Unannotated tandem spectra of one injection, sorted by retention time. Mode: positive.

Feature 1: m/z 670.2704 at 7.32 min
192.7846=47
261.1164=100
280.1064=93
284.1006=40
317.0675=66
410.1344=39
412.1412=65
413.1228=43
437.1145=53
465.1732=43

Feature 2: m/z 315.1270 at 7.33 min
283.1062=100
284.1081=20

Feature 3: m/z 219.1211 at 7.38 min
104.0486=42
105.0687=18
115.0519=88
116.0486=24
117.0556=100
118.0624=30
130.0615=15
132.0501=64
159.0899=16
160.0766=48

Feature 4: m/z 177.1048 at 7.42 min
89.0335=24
93.0602=32
99.0315=29
104.0470=54
105.0615=31
115.0470=100
117.0642=22
118.0622=28
125.0385=21
130.0675=73

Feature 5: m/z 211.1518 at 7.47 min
97.0510=13
98.0530=54
109.0789=17
114.0897=100
115.0556=29
137.0674=20
138.1288=23
139.1295=13
153.0640=14
154.0768=21

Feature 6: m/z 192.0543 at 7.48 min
89.0311=44
92.0420=10
94.0542=8
105.0412=8
106.0616=9
116.0469=100
117.0549=12
120.0447=14
162.0549=9
192.0543=9

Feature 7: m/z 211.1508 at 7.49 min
97.0710=13
98.0530=63
109.0821=16
110.0615=13
114.0903=100
115.0517=34
125.0683=13
138.1239=37
140.0485=11
154.0763=22

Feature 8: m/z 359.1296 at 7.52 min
105.0579=11
107.0766=13
126.0018=10
269.0618=14
270.1136=11
271.0967=12
311.1418=12
357.1005=14
357.2765=17
359.1318=100

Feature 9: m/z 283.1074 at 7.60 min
117.0707=8
119.0505=9
128.0393=10
130.0606=12
140.0518=12
141.0487=8
158.0530=8
214.0699=8
267.1094=43
283.1114=100

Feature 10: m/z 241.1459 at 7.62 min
100.0734=100
103.0560=6
115.0525=26
130.0656=6
143.0762=8
144.0773=48
154.0677=21
155.0668=14
181.0761=5
182.0816=14

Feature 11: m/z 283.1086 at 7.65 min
94.0542=8
123.0774=7
130.0621=7
140.0512=16
167.0541=15
253.1003=17
265.0966=10
267.1075=37
268.1299=8
283.1086=100

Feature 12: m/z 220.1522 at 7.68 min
93.0519=15
95.0494=13
104.0512=18
107.0560=74
111.0403=18
116.0455=13
121.0681=13
133.0627=15
135.0906=100
136.0982=19

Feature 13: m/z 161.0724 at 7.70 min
93.0309=68
103.0508=44
104.0417=100
105.0626=56
107.0519=64
108.0412=75
117.0462=29
133.0738=66
134.0590=32
143.0749=32

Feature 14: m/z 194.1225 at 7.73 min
91.0507=22
93.0583=5
94.0294=5
102.0390=7
103.0525=57
107.0401=6
112.0383=28
121.0637=100
122.0660=15
124.0382=32

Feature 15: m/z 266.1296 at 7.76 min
98.0579=11
121.0644=5
123.0743=9
128.0490=8
130.0655=11
152.0693=5
154.0660=23
252.0632=11
264.1067=7
266.1262=100

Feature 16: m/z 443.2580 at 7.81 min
142.0474=58
234.1275=88
274.1639=56
326.1375=64
364.7888=52
382.2722=54
399.1061=67
426.1482=54
427.1456=59
441.1845=100

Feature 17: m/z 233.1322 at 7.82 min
99.0313=24
103.0486=52
104.0409=24
114.0298=22
118.0474=20
119.0389=24
120.0430=19
130.0637=100
144.0568=27
198.0490=34

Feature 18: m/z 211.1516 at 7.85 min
98.0562=37
112.0280=7
114.0897=100
125.0663=6
127.0887=8
138.1258=25
153.0643=5
154.0727=8
155.1548=6
183.1435=5

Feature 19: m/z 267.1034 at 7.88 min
103.0505=60
105.0637=38
109.0749=34
115.0496=34
121.0927=38
130.0598=100
154.0614=42
209.0791=34
251.1162=34
265.0992=80

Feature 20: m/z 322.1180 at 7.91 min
101.0655=4
104.0437=4
112.0456=5
130.0626=7
275.1032=6
276.1155=5
290.0841=6
304.0951=5
320.1622=21
322.1208=100

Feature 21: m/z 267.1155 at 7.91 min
105.0734=100
111.0474=64
118.0597=65
124.1135=68
127.0507=62
136.0695=65
144.0848=62
150.9951=61
251.1135=77
265.1267=93

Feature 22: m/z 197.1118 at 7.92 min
94.0264=35
105.0386=45
115.0550=100
117.0590=21
122.0844=26
123.0515=22
124.0327=78
125.0686=26
128.0525=59
154.0676=92

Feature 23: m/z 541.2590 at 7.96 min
312.1265=5
313.1297=6
314.0923=5
322.1031=6
323.1121=6
331.1039=7
355.1730=5
521.1836=9
539.2174=11
541.2592=100

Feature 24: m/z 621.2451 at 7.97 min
127.0400=8
311.1282=9
319.0861=11
322.1174=100
323.1255=10
324.0743=8
335.1642=9
387.1054=8
427.0111=8
479.1396=10

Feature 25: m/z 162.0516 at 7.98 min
103.0447=20
104.0787=13
105.0652=100
105.9277=5
106.0664=15
118.0080=4
118.0912=5
120.0695=18
162.0546=12

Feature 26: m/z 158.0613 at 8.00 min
102.0470=89
129.0406=100
130.0557=43

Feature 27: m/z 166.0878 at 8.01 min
95.0547=29
97.0707=23
103.0571=85
104.0501=76
105.0729=100
106.0685=80
118.0794=23
120.0720=54
123.0651=23
133.0486=29

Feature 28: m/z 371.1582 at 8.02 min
97.0344=6
100.0720=7
102.0892=5
126.0316=5
168.0668=7
255.1045=5
281.0899=7
299.1121=4
369.2020=9
371.1606=100

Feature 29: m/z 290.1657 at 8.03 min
95.0566=48
105.0352=50
107.0500=79
116.0538=61
128.1025=47
132.0500=100
140.0445=42
270.2106=42
273.1443=41
288.1450=68

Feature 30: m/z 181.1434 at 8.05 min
91.0519=35
93.0522=30
94.0609=43
94.9868=37
103.0548=100
107.9989=33
108.0703=31
121.0615=41
122.0818=45
137.1077=46

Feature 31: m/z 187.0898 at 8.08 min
92.0505=23
102.0260=22
103.0508=43
104.0474=33
115.0513=100
118.0542=24
130.0588=63
132.0561=30
142.0552=27
145.0936=25

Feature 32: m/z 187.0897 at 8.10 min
92.0556=49
101.0425=40
103.0756=58
105.0284=43
115.0536=100
118.0540=70
119.0650=55
130.0610=71
157.0725=54
158.0760=39

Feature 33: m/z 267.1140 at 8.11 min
103.0528=94
104.0494=52
105.0593=72
108.0719=67
109.0403=64
110.0594=69
128.0643=100
154.0881=51
248.1340=49
265.1456=82

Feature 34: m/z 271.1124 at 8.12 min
92.0534=10
110.0055=10
112.0321=10
126.0311=11
140.0686=9
152.1223=9
195.0831=12
251.0966=14
253.0968=12
271.1108=100

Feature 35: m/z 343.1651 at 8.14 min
253.0991=3
282.1312=3
298.1179=3
299.1084=3
324.0739=4
325.1746=5
326.1613=8
327.1147=3
341.1653=7
343.1646=100

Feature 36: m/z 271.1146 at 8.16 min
97.0277=51
119.0515=39
121.0207=43
121.0964=42
130.0576=100
138.0592=36
143.9819=63
253.0871=97
255.0679=51
269.1234=39

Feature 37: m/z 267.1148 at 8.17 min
99.0505=100
107.0601=58
109.0721=55
110.0538=53
115.0509=53
142.0452=56
143.0692=49
148.0940=51
250.1003=46
265.0871=58

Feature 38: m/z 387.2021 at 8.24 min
284.1216=23
300.1344=14
312.1303=19
313.1287=25
368.2437=14
369.1884=100
370.1936=43
371.1768=13
385.1725=39
385.2851=30

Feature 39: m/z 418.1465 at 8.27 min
98.0525=6
114.0904=36
138.1238=8
270.0699=10
273.1156=7
297.1290=7
302.1004=100
303.1003=14
416.2012=9
418.1489=46

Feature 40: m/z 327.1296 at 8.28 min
113.0318=44
118.0540=43
123.0835=53
127.0389=53
130.0639=41
144.0771=100
282.1184=67
300.1359=61
311.0827=69
325.0934=43

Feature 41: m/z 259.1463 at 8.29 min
103.0545=13
114.0867=15
115.0568=20
116.0684=95
128.0528=20
130.0570=15
143.0741=27
144.0781=100
169.0824=12
257.1268=62

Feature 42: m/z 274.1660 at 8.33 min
105.0700=47
107.0560=36
108.0510=36
130.0887=100
136.0635=55
151.0817=38
155.0629=37
156.0808=37
256.1468=45
257.1021=39

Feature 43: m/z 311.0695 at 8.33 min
95.0079=36
100.0705=60
121.0705=38
130.0630=100
164.0676=37
267.0945=57
277.0569=43
279.0512=35
281.0841=50
294.1031=47

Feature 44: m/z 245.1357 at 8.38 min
91.0497=7
97.0702=5
98.0538=20
103.0517=64
104.0542=8
105.0678=6
120.0783=100
121.0813=14
153.0672=7
154.0746=14

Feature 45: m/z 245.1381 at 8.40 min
91.0501=4
98.0531=23
103.0523=57
104.0541=7
105.0649=5
120.0785=100
121.0810=9
137.0670=5
153.0680=5
154.0731=14

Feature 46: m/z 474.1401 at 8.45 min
100.1084=19
264.0528=19
266.1495=12
320.0794=12
330.1004=18
401.1129=51
402.1127=20
454.3444=32
457.1356=13
472.2714=100

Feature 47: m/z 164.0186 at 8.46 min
96.0042=10
103.0526=24
104.0520=12
105.0673=100
109.0644=7
123.1209=13
130.0697=10

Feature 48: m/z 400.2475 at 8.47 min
118.0546=6
283.1059=12
303.0746=6
311.1125=16
329.1076=14
384.0886=6
385.1383=7
398.2087=7
398.3412=7
400.2423=100

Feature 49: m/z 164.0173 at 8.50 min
103.0522=13
104.9739=6
105.0683=100
106.0597=11
107.0791=9
108.0477=9
110.0595=13
116.0631=11
120.0399=10
126.0471=13

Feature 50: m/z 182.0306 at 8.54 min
99.0100=40
103.0603=18
109.0071=47
123.0129=41
124.0180=45
126.0369=14
136.0193=70
164.0168=100
165.0182=17
182.0267=21

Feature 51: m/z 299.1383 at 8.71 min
140.0507=5
167.0650=4
267.1116=100
268.1129=24
282.1202=11

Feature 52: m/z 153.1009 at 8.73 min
95.0563=31
96.0467=12
97.0330=100
104.0399=11
124.0550=12
134.0659=29

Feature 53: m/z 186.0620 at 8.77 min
97.0084=4
99.0224=20
112.0203=16
113.0316=9
126.0348=100
128.0280=5

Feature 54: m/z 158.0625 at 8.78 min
103.0491=36
104.0417=27
110.0606=42
120.8691=11
130.0670=100

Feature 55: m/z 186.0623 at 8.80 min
97.0082=11
99.0233=15
112.0210=20
113.0283=18
126.0364=100
127.0368=8

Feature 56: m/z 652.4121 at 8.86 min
133.0860=8
309.1790=12
397.2465=8
436.2051=19
540.1217=8
547.3253=10
635.3777=100
636.3857=33
637.3735=9
644.8516=12

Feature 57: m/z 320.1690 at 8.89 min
117.0565=20
130.0618=26
136.0597=43
258.0831=25
262.0968=28
279.1033=21
286.1033=34
301.1027=100
302.1218=27
318.1248=63

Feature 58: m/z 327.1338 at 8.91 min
116.0557=19
130.0620=49
132.0406=33
258.0721=100
259.0878=38
283.0887=20
284.1375=28
310.1428=21
319.1039=20
325.1654=40

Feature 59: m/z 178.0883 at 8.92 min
95.0354=43
104.0462=37
105.0649=100
107.0677=32
117.0516=26
118.0637=41
120.0447=40
121.0532=92
130.0601=35
133.0449=28

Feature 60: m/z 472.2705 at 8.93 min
113.0259=7
120.0711=5
144.0545=5
284.1655=5
300.1033=7
303.1589=7
314.1209=6
330.1115=6
470.1865=16
472.2747=100

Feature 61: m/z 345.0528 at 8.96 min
288.2028=11
299.0490=21
301.0687=12
302.0744=11
317.0586=100
318.0533=36
323.1161=21
328.1099=20
340.0768=19
343.1653=20

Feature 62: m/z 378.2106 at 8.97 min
109.0662=7
136.0580=10
289.1461=11
359.1798=6
360.2261=7
361.1863=6
362.2098=7
363.3182=6
376.1887=10
378.2071=100

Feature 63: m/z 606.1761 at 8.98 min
104.0548=70
299.0526=53
301.0567=59
344.0431=68
345.0524=79
360.1484=52
361.0998=52
362.1354=55
451.1082=55
542.1503=100

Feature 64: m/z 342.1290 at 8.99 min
128.0596=15
145.0828=15
270.1233=16
272.0376=17
296.0777=20
297.1559=16
317.0599=19
323.1390=23
340.1541=36
342.1334=100

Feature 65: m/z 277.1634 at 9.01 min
94.0573=7
103.0503=10
107.0755=9
120.0748=7
130.0573=10
136.0568=7
158.0838=7
257.1110=7
275.1248=35
277.1669=100

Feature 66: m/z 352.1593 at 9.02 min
124.0885=34
130.0644=41
136.0691=41
261.0848=34
281.1472=33
306.1518=40
319.1599=58
334.1783=46
350.1710=65
352.1625=100

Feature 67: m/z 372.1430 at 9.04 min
108.0489=5
130.0664=4
289.1215=5
312.1361=4
318.1571=4
353.1420=6
354.1797=5
355.1253=5
370.1636=13
372.1418=100

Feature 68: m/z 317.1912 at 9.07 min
102.0491=94
103.0474=37
105.0674=35
112.0416=35
144.0813=100
281.1313=39
283.1294=38
298.1557=89
299.1042=40
315.1379=69

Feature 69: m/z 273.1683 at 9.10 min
105.0647=15
106.0603=9
108.0681=8
110.0768=9
110.9809=8
118.0581=5
122.0863=6
150.1084=7
271.1556=5
273.1645=100

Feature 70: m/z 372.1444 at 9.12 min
115.0541=9
134.0416=7
277.1514=9
284.1432=8
289.1241=9
353.1313=9
354.1790=10
355.1495=9
370.1897=16
372.1427=100

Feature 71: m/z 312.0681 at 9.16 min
107.0510=100
115.0500=42
130.0618=51
136.0881=46
263.1137=35
281.1324=54
284.1282=62
285.1541=50
286.1637=36
296.1301=35

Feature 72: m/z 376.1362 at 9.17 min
106.0595=28
118.0603=24
129.0618=26
130.0749=22
257.1094=27
309.1346=23
317.1127=46
358.1725=24
360.1164=100
374.2062=56

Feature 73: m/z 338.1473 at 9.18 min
130.0616=8
262.1164=4
264.0899=4
265.0934=7
291.1171=4
307.1402=4
319.1772=4
336.0999=4
336.2206=10
338.1454=100

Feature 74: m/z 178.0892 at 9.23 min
95.0330=28
103.0505=46
104.0505=58
106.0731=38
109.0463=32
117.0565=41
120.0451=25
133.0485=32
134.0571=100
160.0724=24

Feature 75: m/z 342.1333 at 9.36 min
97.0183=5
107.0447=5
111.0894=4
115.0483=5
116.0635=6
130.0552=4
132.0457=6
307.1007=6
340.1308=5
342.1333=100

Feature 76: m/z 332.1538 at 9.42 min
91.0480=50
99.0775=50
109.0734=82
128.0598=58
132.0431=46
144.0732=54
286.1422=69
312.1509=54
314.1402=100
330.1486=59

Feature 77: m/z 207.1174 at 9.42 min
95.0673=17
105.0451=100
106.0557=55
123.0915=34
127.0451=17
135.0879=20
147.0854=18
163.1107=20
189.0988=18
207.1185=29

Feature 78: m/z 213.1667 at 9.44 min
91.0480=28
100.0730=31
103.0620=25
109.0746=21
114.0856=100
128.0586=48
140.1340=24
142.0638=23
154.0629=23
156.0827=22

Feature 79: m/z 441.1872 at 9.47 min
130.0716=20
271.1129=12
284.1449=46
308.0771=11
393.1052=15
421.1531=11
423.1799=100
424.1839=22
425.1809=13
439.2077=21

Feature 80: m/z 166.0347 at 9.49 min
97.0076=92
99.0017=19
104.0508=39
105.0616=65
106.0707=31
121.0645=21
125.0019=100
125.0667=56
148.0859=41
149.0747=18

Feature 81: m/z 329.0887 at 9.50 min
105.0746=10
122.0726=12
123.0778=71
270.1125=10
283.1027=24
311.1074=10
312.2529=25
313.2329=13
327.2552=12
329.0899=100

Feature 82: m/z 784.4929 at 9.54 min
262.1963=9
280.2102=9
371.2216=9
379.1577=9
508.1681=11
527.0663=9
529.2856=9
767.4605=27
768.4464=14
784.4827=100

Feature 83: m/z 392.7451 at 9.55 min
108.0389=100
109.0332=31
134.0681=31
144.0798=50
264.0980=39
265.0839=36
290.1411=43
320.1452=33
375.1206=37
391.1768=65

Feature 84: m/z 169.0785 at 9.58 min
95.0587=34
96.0383=37
97.0132=28
115.0543=100
122.0541=17
149.0990=31

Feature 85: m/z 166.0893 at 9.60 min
93.0612=25
97.0117=16
104.0458=100
105.0574=62
109.0470=30
121.0403=10
125.0000=11
126.0494=12
133.0558=11
134.0741=15

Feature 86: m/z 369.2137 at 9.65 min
103.0556=5
128.0416=6
136.0646=7
145.0746=6
271.0605=6
294.1273=6
333.1982=6
353.0863=7
367.1950=19
369.2113=100

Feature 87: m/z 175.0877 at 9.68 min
95.0341=20
102.0284=17
104.0470=78
108.0587=18
112.0210=17
115.0613=24
118.0524=23
131.0581=39
132.0723=20
175.0858=100

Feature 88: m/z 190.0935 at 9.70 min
93.0467=39
97.0511=43
104.0488=41
115.0470=100
116.0452=55
117.0505=57
118.0499=62
130.0634=38
149.1063=40
173.0320=39

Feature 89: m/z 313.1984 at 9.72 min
92.0407=12
109.0637=17
130.0616=12
158.0689=14
267.0788=12
281.1307=12
289.0985=14
297.1143=17
311.1316=26
313.1951=100

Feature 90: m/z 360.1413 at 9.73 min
99.0232=32
105.0661=28
113.0268=24
126.0344=100
144.0431=37
297.1324=19
333.1277=18
341.1737=26
342.1478=25
358.1506=48

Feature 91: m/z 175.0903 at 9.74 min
103.0485=80
104.0505=68
105.0448=89
106.0455=58
107.0425=58
120.0474=58
124.0673=50
131.0553=52
133.0481=100
161.0362=58

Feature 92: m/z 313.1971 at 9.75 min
130.0703=8
145.0815=7
261.1615=7
265.0990=8
267.1666=7
281.0672=7
297.0904=8
309.1280=7
311.1473=8
313.1939=100

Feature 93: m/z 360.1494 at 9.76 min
98.0011=26
99.0204=62
105.0666=25
107.0491=24
113.0312=79
126.0348=100
144.0462=27
358.0889=24
358.2082=30
360.1544=50

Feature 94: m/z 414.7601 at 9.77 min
98.0914=42
123.0822=22
130.0578=35
136.0247=22
252.1134=21
271.1410=29
301.1294=22
395.1534=32
412.3132=100
413.2034=55

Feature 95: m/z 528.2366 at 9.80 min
103.0582=5
130.0652=71
131.0636=7
145.0799=5
172.0883=10
243.0912=20
244.0880=5
286.1557=100
287.1585=14
526.2397=4

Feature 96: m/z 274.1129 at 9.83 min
91.0496=15
94.0518=15
115.0594=22
130.0743=15
132.0719=23
140.0710=19
255.1154=30
258.0875=19
259.0808=100
260.0856=46

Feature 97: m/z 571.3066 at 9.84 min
130.0628=56
131.0645=6
133.1462=4
253.1235=5
267.0423=5
286.1549=100
287.1609=10
553.2076=5
569.1937=5
571.3030=5

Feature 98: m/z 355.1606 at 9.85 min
94.0342=84
104.0538=41
122.0343=100
144.0948=48
262.1096=45
277.1710=86
296.1104=62
338.1062=45
339.2487=49
353.2029=74

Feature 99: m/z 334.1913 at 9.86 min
91.0495=82
98.0940=71
110.0657=100
120.0414=52
148.0544=50
290.1450=61
297.1909=74
298.2573=49
319.2771=58
332.1534=74

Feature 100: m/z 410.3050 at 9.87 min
105.0653=5
137.1096=5
269.0806=5
281.1033=5
354.0548=5
374.2481=5
376.1271=8
392.2833=7
393.2167=5
410.2990=100

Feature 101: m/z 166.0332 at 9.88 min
96.0012=16
105.0660=100
106.0704=24
111.0254=26
122.9924=13
123.0374=15
123.0891=15
125.0754=12
139.0172=17
146.0058=16

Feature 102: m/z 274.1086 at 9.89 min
95.0451=39
100.0721=79
105.0691=69
111.0413=42
115.0657=42
128.0521=73
166.0762=41
256.1008=76
258.0849=100
259.0855=60

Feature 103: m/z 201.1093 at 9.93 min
100.0289=43
103.0508=46
105.0310=55
107.0524=100
108.0660=34
113.0376=33
116.1097=35
117.0496=51
127.0692=53
128.0624=38

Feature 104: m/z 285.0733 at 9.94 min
103.0534=11
118.0382=13
121.0296=13
130.0663=24
160.0686=7
267.1126=18
269.0430=11
270.0490=22
283.1472=18
285.0731=100

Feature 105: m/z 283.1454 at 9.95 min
91.0540=25
103.0498=21
107.0818=23
130.0588=39
132.0787=26
169.0672=31
267.1130=69
269.0364=26
281.1579=20
283.1414=100

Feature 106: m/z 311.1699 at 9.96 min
103.0460=67
105.0657=66
130.0596=59
135.0778=45
253.1136=71
266.1577=40
269.1042=40
294.1250=100
308.2983=42
309.1535=47

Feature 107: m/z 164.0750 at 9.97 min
93.0503=21
95.0453=7
103.0547=40
104.0523=32
105.0696=100
106.0531=5
109.0114=16
123.0421=17

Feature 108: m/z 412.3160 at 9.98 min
98.0905=14
266.0979=7
278.1217=4
323.0697=4
370.0880=6
377.2615=5
383.2211=4
396.1002=5
410.2714=12
412.3170=100

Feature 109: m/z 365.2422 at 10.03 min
109.0644=55
122.0557=73
123.0840=50
130.0615=53
263.2152=65
278.2090=52
283.1495=74
290.2061=100
293.2236=52
363.1945=49

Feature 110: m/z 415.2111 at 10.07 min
98.0922=12
117.0651=8
130.0634=6
144.0836=7
270.1098=6
272.1308=12
273.1363=7
336.0535=7
413.1669=14
415.2120=100

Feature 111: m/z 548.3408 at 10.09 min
130.0462=64
305.0578=87
310.1877=87
314.1352=75
316.1381=82
414.1741=58
490.2281=87
510.1354=61
528.1846=82
546.2753=100

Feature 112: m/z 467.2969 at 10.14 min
304.1248=27
306.0903=27
316.1083=42
338.1884=30
353.1662=40
361.1812=28
386.1664=27
435.2121=40
447.3080=35
465.2297=100

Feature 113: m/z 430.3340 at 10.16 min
98.0981=7
99.1008=4
260.2397=4
309.1239=3
318.0839=3
397.0665=3
412.2990=5
413.1939=3
428.3201=14
430.3287=100

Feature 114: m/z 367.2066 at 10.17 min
108.0451=12
280.1447=11
280.2379=7
318.1315=7
319.0641=6
325.0741=7
348.1802=8
349.1884=11
365.1974=21
367.2035=100

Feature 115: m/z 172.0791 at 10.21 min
90.8936=31
102.0460=100
103.0630=31
104.0440=54
114.9685=29
115.0568=89
126.0287=44
128.0611=50
132.0931=28
134.0496=56

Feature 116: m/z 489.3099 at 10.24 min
103.0496=57
113.0700=47
136.0488=46
270.0988=82
314.1276=52
323.0999=97
334.1168=52
400.1554=48
469.1741=57
487.2474=100

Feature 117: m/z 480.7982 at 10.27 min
100.0616=47
288.0851=62
303.1265=46
310.1226=63
315.0778=50
327.0546=46
355.1324=68
420.1125=51
478.2477=100
479.2327=92

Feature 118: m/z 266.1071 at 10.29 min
94.0357=24
106.0610=13
108.0412=39
119.0308=13
121.0486=100
122.0514=13
134.0381=13
135.0516=20
152.0560=13
266.1077=40

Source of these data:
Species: Bacteria (unidentified marine isolate)
Mass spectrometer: micrOTOF-Q II
Method: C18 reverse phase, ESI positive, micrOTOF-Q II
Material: bacterial culture extract
Extract: ethyl acetate
Insecticidal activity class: C
Medium: A1 liquid medium
Data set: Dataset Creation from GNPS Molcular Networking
